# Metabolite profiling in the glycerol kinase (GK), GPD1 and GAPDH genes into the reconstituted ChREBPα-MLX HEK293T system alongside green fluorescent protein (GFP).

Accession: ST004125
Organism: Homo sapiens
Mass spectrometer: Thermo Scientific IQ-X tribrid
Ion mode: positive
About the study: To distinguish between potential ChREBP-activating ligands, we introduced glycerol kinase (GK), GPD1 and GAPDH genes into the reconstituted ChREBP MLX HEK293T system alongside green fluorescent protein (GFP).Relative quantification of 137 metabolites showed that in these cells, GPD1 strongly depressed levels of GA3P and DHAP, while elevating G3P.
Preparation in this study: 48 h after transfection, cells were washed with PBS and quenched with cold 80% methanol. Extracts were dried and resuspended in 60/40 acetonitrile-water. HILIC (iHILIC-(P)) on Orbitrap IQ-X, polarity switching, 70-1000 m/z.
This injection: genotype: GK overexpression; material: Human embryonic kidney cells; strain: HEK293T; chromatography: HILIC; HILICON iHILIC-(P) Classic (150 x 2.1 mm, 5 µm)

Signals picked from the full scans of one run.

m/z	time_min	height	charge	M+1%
122.946	15.14	1.0e5	-	-
472.787	15.14	9.6e4	-	-
578.751	15.14	8.5e4	-	-
700.690	15.14	8.2e4	-	-
512.742	15.14	8.1e4	-	-
496.768	15.14	7.8e4	-	-
512.806	15.14	6.8e4	-	-
722.672	15.14	6.7e4	-	-
594.726	15.14	6.2e4	-	-
678.708	15.14	5.6e4	-	-
716.664	15.14	5.4e4	-	-
558.832	15.14	5.4e4	-	-
412.849	15.14	5.1e4	-	-
762.691	15.14	5.0e4	-	-
284.877	15.14	4.9e4	-	-
640.753	15.14	4.8e4	-	-
556.770	15.14	4.8e4	-	-
656.727	15.14	4.6e4	-	-
534.788	15.14	4.5e4	-	-
79.990	15.14	4.5e4	-	-
740.708	15.14	4.4e4	-	-
552.734	15.14	4.3e4	-	-
656.700	15.14	4.3e4	-	-
596.788	15.14	4.0e4	-	-
352.847	15.14	4.0e4	-	-
634.743	15.14	3.9e4	-	-
574.806	15.14	3.8e4	-	-
738.646	15.14	3.8e4	-	-
784.673	15.14	3.7e4	-	-
242.885	15.14	3.5e4	-	-
778.665	15.14	3.4e4	-	-
572.743	15.14	3.3e4	-	-
348.870	15.14	3.3e4	-	-
618.706	15.14	3.2e4	-	-
756.682	15.14	3.1e4	-	-
444.771	15.17	2.2e5	-	-
324.831	15.17	2.0e5	-	-
566.710	15.17	7.7e4	-	-
632.682	15.17	7.4e4	-	-
446.770	15.17	7.2e4	-	-
488.761	15.17	7.0e4	-	-
694.682	15.17	5.0e4	-	-
368.821	15.17	4.1e4	-	-
732.638	15.17	3.7e4	-	-
634.680	15.17	3.5e4	-	-
404.779	15.19	3.5e5	1	4
526.717	15.19	1.9e5	-	-
366.823	15.19	1.9e5	-	-
344.841	15.19	1.0e5	-	-
244.884	15.19	9.8e4	-	-
466.779	15.19	8.5e4	-	-
528.779	15.19	7.2e4	-	-
528.715	15.19	6.3e4	-	-
648.655	15.19	5.7e4	-	-
582.683	15.19	5.3e4	-	-
626.673	15.19	5.3e4	-	-
610.699	15.19	5.2e4	-	-
590.780	15.19	5.2e4	-	-
566.736	15.19	5.0e4	-	-
628.736	15.19	4.6e4	-	-
428.824	15.19	4.3e4	-	-
612.762	15.19	4.2e4	-	-
550.761	15.19	4.0e4	-	-
650.718	15.19	3.8e4	-	-
710.656	15.19	3.8e4	-	-
664.629	15.19	3.6e4	-	-
588.717	15.19	3.4e4	-	-
688.674	15.19	3.4e4	-	-
672.700	15.19	3.4e4	-	-
712.718	15.19	3.1e4	-	-
726.629	15.19	3.0e4	-	-
568.708	15.19	3.0e4	-	-
338.807	15.22	5.9e5	1	2
96.928	15.22	5.0e5	-	-
260.858	15.22	2.4e5	-	-
382.797	15.22	1.9e5	-	-
420.753	15.22	1.9e5	-	-
460.745	15.22	1.5e5	-	-
542.691	15.22	1.1e5	-	-
476.719	15.22	8.2e4	-	-
504.735	15.22	7.6e4	-	-
544.753	15.22	7.5e4	-	-
360.815	15.22	7.3e4	-	-
422.751	15.22	7.2e4	-	-
482.753	15.22	6.6e4	-	-
262.856	15.22	5.4e4	-	-
384.795	15.22	5.4e4	-	-
462.743	15.22	5.4e4	-	-
444.797	15.22	5.4e4	-	-
544.689	15.22	5.0e4	-	-
606.754	15.22	5.0e4	-	-
160.894	15.22	4.8e4	-	-
160.908	15.22	4.1e4	-	-
256.861	15.22	4.0e4	-	-
400.769	15.22	4.0e4	-	-
644.709	15.22	3.8e4	-	-
666.691	15.22	3.7e4	-	-
642.647	15.22	3.7e4	-	-
164.898	15.22	3.5e4	-	-
478.717	15.22	3.3e4	-	-
